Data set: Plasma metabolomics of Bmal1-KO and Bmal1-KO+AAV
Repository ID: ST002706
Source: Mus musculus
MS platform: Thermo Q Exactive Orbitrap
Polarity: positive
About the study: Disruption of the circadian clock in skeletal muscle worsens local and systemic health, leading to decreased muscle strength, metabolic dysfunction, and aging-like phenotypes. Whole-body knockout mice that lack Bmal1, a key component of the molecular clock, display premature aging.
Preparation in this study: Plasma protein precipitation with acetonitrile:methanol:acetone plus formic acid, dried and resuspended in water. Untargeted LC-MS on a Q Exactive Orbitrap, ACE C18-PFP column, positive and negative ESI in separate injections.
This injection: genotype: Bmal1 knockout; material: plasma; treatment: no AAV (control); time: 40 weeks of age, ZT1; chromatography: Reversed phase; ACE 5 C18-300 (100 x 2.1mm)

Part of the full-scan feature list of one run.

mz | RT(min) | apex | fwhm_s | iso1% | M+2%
92.013 | 1.32 | 1.2e5 | 6 | - | -
189.980 | 1.32 | 1.1e5 | 6 | - | -
152.070 | 1.32 | 2.9e5 | 3 | 11 | -
119.519 | 1.32 | 2.4e5 | 6 | - | -
157.990 | 1.32 | 1.0e5 | 6 | - | -
177.024 | 1.33 | 4.6e5 | 14 | - | -
173.128 | 1.33 | 1.7e5 | 3 | - | -
287.096 | 1.33 | 1.0e5 | 2 | - | -
171.076 | 1.33 | 1.9e5 | 2 | - | -
211.034 | 1.33 | 1.5e5 | 2 | - | -
226.037 | 1.33 | 1.5e5 | 3 | - | -
143.031 | 1.33 | 3.1e5 | 3 | - | -
219.097 | 1.34 | 5.7e5 | 3 | 11 | -
148.060 | 1.34 | 1.1e5 | 2 | - | -
262.128 | 1.35 | 8.1e5 | 3 | 12 | -
233.149 | 1.35 | 1.8e5 | 2 | - | -
302.120 | 1.35 | 1.7e5 | 3 | - | -
156.041 | 1.35 | 1.2e5 | 6 | - | -
276.191 | 1.36 | 1.9e5 | 3 | - | -
169.010 | 1.36 | 1.2e5 | 8 | - | -
242.149 | 1.36 | 1.1e5 | 2 | - | -
140.082 | 1.36 | 1.7e5 | 2 | - | -
231.170 | 1.36 | 1.5e5 | 3 | - | -
157.017 | 1.37 | 1.7e5 | 2 | - | -
212.102 | 1.37 | 1.5e5 | 3 | - | -
152.002 | 1.37 | 1.3e5 | 20 | - | -
187.107 | 1.37 | 2.1e5 | 3 | - | -
130.012 | 1.37 | 1.1e5 | 3 | - | -
116.998 | 1.37 | 2.3e5 | 3 | - | -
95.016 | 1.38 | 9.1e5 | 3 | - | -
124.039 | 1.38 | 5.1e5 | 3 | - | -
188.128 | 1.38 | 4.2e5 | 4 | - | -
170.012 | 1.38 | 1.8e5 | 20 | - | -
103.521 | 1.38 | 5.6e5 | 13 | - | -
115.029 | 1.38 | 3.2e5 | 12 | - | -
101.024 | 1.39 | 1.5e5 | 9 | - | -
244.111 | 1.39 | 2.5e5 | 3 | - | -
179.013 | 1.39 | 2.2e5 | 15 | - | -
211.105 | 1.39 | 1.2e5 | 3 | - | -
151.018 | 1.40 | 1.7e5 | 10 | - | -
188.023 | 1.40 | 1.7e5 | 14 | - | -
177.039 | 1.40 | 1.8e5 | 4 | - | -
176.055 | 1.40 | 1.1e5 | 4 | - | -
144.102 | 1.41 | 3.8e5 | 3 | 8 | -
131.016 | 1.41 | 1.6e5 | 5 | - | -
227.042 | 1.41 | 1.2e5 | 4 | - | -
133.561 | 1.42 | 4.4e5 | 3 | - | -
172.060 | 1.42 | 1.8e5 | 3 | - | -
174.112 | 1.42 | 1.0e5 | 5 | - | -
211.068 | 1.43 | 5.2e5 | 3 | 8 | -
144.048 | 1.43 | 3.6e5 | 4 | - | -
134.057 | 1.43 | 1.4e5 | 3 | - | -
99.531 | 1.44 | 3.4e5 | 9 | - | -
219.133 | 1.44 | 3.0e5 | 4 | 9 | -
127.050 | 1.44 | 2.7e5 | 3 | - | -
124.036 | 1.44 | 1.5e5 | 2 | - | -
173.055 | 1.47 | 2.4e5 | 3 | - | -
231.097 | 1.47 | 2.0e5 | 3 | - | -
195.037 | 1.48 | 2.7e5 | 3 | - | -
74.024 | 1.48 | 1.0e5 | 1 | - | -
70.013 | 1.48 | 1.5e5 | 2 | - | -
219.026 | 1.48 | 1.1e5 | 2 | - | -
87.027 | 1.49 | 2.0e5 | 1 | - | -
154.966 | 1.49 | 1.3e5 | 49 | - | -
174.035 | 1.49 | 2.7e5 | 3 | - | -
188.035 | 1.49 | 1.1e5 | 2 | - | -
322.106 | 1.50 | 1.6e5 | 2 | - | -
105.037 | 1.50 | 1.4e5 | 3 | - | -
166.053 | 1.50 | 2.7e5 | 3 | - | -
188.014 | 1.50 | 2.2e5 | 3 | - | -
87.027 | 1.50 | 2.2e5 | 2 | - | -
134.031 | 1.50 | 1.7e5 | 3 | - | -
152.069 | 1.50 | 5.3e5 | 3 | 16 | -
194.022 | 1.50 | 3.5e5 | 3 | - | -
74.024 | 1.50 | 2.8e5 | 2 | - | -
157.096 | 1.50 | 2.8e5 | 4 | - | -
145.122 | 1.51 | 2.1e5 | 79 | - | -
129.127 | 1.51 | 1.7e5 | 94 | - | -
105.053 | 1.51 | 1.1e5 | 3 | - | -
285.048 | 1.51 | 5.4e5 | 3 | 6 | -
135.044 | 1.51 | 2.5e5 | 3 | - | -
326.137 | 1.52 | 1.2e5 | 2 | - | -
247.092 | 1.52 | 5.7e5 | 3 | 11 | -
144.957 | 1.52 | 2.2e5 | 61 | - | -
147.029 | 1.52 | 1.8e5 | 3 | - | -
215.042 | 1.53 | 2.2e5 | 3 | - | -
143.959 | 1.53 | 2.6e5 | 53 | - | -
178.090 | 1.54 | 1.4e5 | 4 | - | -
219.079 | 1.55 | 2.4e5 | 3 | - | -
197.053 | 1.55 | 3.5e5 | 4 | - | -
147.076 | 1.56 | 1.6e5 | 4 | - | -
134.081 | 1.56 | 1.1e5 | 3 | - | -
175.071 | 1.56 | 2.9e5 | 4 | - | -
176.055 | 1.56 | 1.7e5 | 3 | - | -
162.112 | 1.57 | 2.8e5 | 4 | - | -
283.032 | 1.57 | 2.3e5 | 4 | 10 | -
187.031 | 1.57 | 1.4e5 | 3 | - | -
320.180 | 1.57 | 1.1e5 | 4 | - | -
209.055 | 1.58 | 7.7e5 | 3 | 9 | -
171.534 | 1.58 | 2.2e5 | 3 | - | -
179.045 | 1.58 | 1.9e5 | 3 | - | -
232.117 | 1.58 | 1.1e5 | 4 | - | -
136.062 | 1.58 | 6.7e5 | 3 | 5 | -
155.045 | 1.58 | 2.8e5 | 3 | - | -
88.076 | 1.58 | 1.2e5 | 28 | - | -
256.081 | 1.58 | 1.4e5 | 3 | - | -
128.951 | 1.59 | 3.5e5 | 54 | - | -
233.058 | 1.62 | 1.7e5 | 4 | - | -
151.035 | 1.62 | 1.1e5 | 44 | - | -
129.052 | 1.62 | 5.9e5 | 3 | 4 | -
173.092 | 1.62 | 3.0e5 | 4 | 8 | -
144.102 | 1.63 | 1.3e5 | 8 | - | -
131.034 | 1.65 | 5.9e5 | 3 | 6 | -
171.026 | 1.65 | 2.9e5 | 3 | - | -
208.063 | 1.65 | 1.6e5 | 3 | - | -
187.144 | 1.65 | 5.0e5 | 4 | - | -
161.969 | 1.65 | 2.5e5 | 53 | - | -
162.967 | 1.65 | 1.9e5 | 60 | - | -
142.086 | 1.66 | 5.8e5 | 5 | 8 | -
164.068 | 1.66 | 2.1e5 | 5 | - | -
100.040 | 1.66 | 1.9e5 | 4 | - | -
159.008 | 1.67 | 2.7e5 | 3 | - | -
137.027 | 1.67 | 2.6e5 | 3 | - | -
154.097 | 1.67 | 1.4e5 | 3 | - | -
205.050 | 1.67 | 1.4e5 | 3 | - | -
186.980 | 1.67 | 1.3e5 | 54 | - | -
157.047 | 1.69 | 1.9e5 | 4 | - | -
263.171 | 1.71 | 2.3e5 | 3 | 10 | -
139.050 | 1.71 | 6.2e5 | 3 | 6 | -
141.066 | 1.71 | 2.1e5 | 3 | - | -
130.008 | 1.72 | 3.1e5 | 53 | - | -
217.129 | 1.72 | 1.3e5 | 3 | - | -
266.074 | 1.72 | 8.4e5 | 4 | 10 | -
487.177 | 1.72 | 8.3e5 | 2 | 23 | 5
509.159 | 1.72 | 8.2e5 | 3 | 21 | 5
383.153 | 1.72 | 6.0e5 | 5 | 18 | -
139.963 | 1.72 | 1.3e5 | 53 | - | -
138.055 | 1.73 | 1.8e5 | 4 | - | -
136.037 | 1.73 | 1.2e5 | 4 | - | -
282.048 | 1.74 | 1.9e5 | 6 | 12 | -
197.053 | 1.74 | 1.3e5 | 4 | - | -
198.087 | 1.74 | 1.0e5 | 3 | - | -
184.985 | 1.75 | 3.3e5 | 54 | - | -
120.024 | 1.75 | 3.3e5 | 51 | - | -
348.069 | 1.75 | 5.0e5 | 4 | 13 | -
182.985 | 1.77 | 5.0e5 | 54 | - | -
189.123 | 1.77 | 4.1e5 | 4 | 9 | -
131.034 | 1.77 | 3.8e5 | 4 | 7 | -
312.110 | 1.77 | 4.7e5 | 3 | 12 | 4
88.024 | 1.79 | 7.9e5 | 25 | - | -
162.058 | 1.79 | 2.1e5 | 3 | - | -
155.031 | 1.80 | 3.7e5 | 3 | - | -
263.159 | 1.81 | 1.8e5 | 3 | 16 | -
176.164 | 1.81 | 2.7e5 | 4 | 10 | -
118.050 | 1.82 | 3.1e5 | 4 | - | -
140.032 | 1.82 | 1.3e5 | 3 | - | -
148.018 | 1.83 | 1.3e5 | 34 | - | -
83.022 | 1.84 | 2.1e5 | 12 | - | -
86.097 | 1.84 | 7.7e5 | 5 | 5 | -
158.117 | 1.85 | 3.2e5 | 5 | 7 | -
162.076 | 1.87 | 5.6e5 | 4 | - | -
184.058 | 1.87 | 2.1e5 | 4 | - | -
120.066 | 1.87 | 1.9e5 | 4 | - | -
97.008 | 1.87 | 1.4e5 | 24 | - | -
127.036 | 1.88 | 4.0e5 | 3 | - | -
105.055 | 1.88 | 2.5e5 | 3 | - | -
257.146 | 1.88 | 1.7e5 | 9 | - | -
86.060 | 1.88 | 1.2e5 | 5 | - | -
172.040 | 1.88 | 6.5e5 | 4 | 6 | 5
171.062 | 1.88 | 1.4e5 | 4 | - | -
156.042 | 1.89 | 5.6e5 | 9 | - | -
148.096 | 1.92 | 4.0e5 | 4 | - | -
190.143 | 1.93 | 1.6e5 | 3 | - | -
231.083 | 1.94 | 7.8e5 | 3 | 9 | -
84.045 | 1.95 | 2.6e5 | 4 | - | -
242.113 | 1.95 | 1.7e5 | 3 | - | -
125.986 | 1.95 | 6.4e5 | 47 | - | -
315.079 | 1.95 | 4.3e5 | 5 | 11 | -
163.111 | 1.95 | 3.1e5 | 86 | - | -
270.998 | 1.95 | 3.0e5 | 5 | - | -
127.112 | 1.95 | 2.6e5 | 331 | 13 | -
199.169 | 1.95 | 2.3e5 | 67 | - | -
157.083 | 1.95 | 2.3e5 | 45 | - | -
149.023 | 1.95 | 2.1e5 | 73 | - | -
125.096 | 1.95 | 2.1e5 | 95 | - | -
151.111 | 1.95 | 1.9e5 | 70 | 9 | -
259.092 | 1.95 | 1.6e5 | 2 | - | -
171.137 | 1.95 | 1.5e5 | 68 | - | -
159.065 | 1.95 | 1.5e5 | 56 | - | -
183.101 | 1.95 | 1.5e5 | 48 | - | -
122.060 | 1.95 | 1.5e5 | 4 | - | -
240.133 | 1.95 | 1.1e5 | 3 | - | -
183.080 | 1.95 | 1.1e5 | 66 | - | -
171.101 | 1.95 | 1.1e5 | 46 | - | -
153.054 | 1.95 | 1.1e5 | 45 | - | -
155.045 | 1.95 | 1.1e5 | 3 | - | -
165.091 | 1.95 | 1.1e5 | 66 | - | -
215.102 | 1.95 | 1.0e5 | 3 | - | -
140.034 | 1.95 | 1.0e5 | 4 | - | -
298.077 | 1.95 | 2.7e5 | 3 | 13 | -
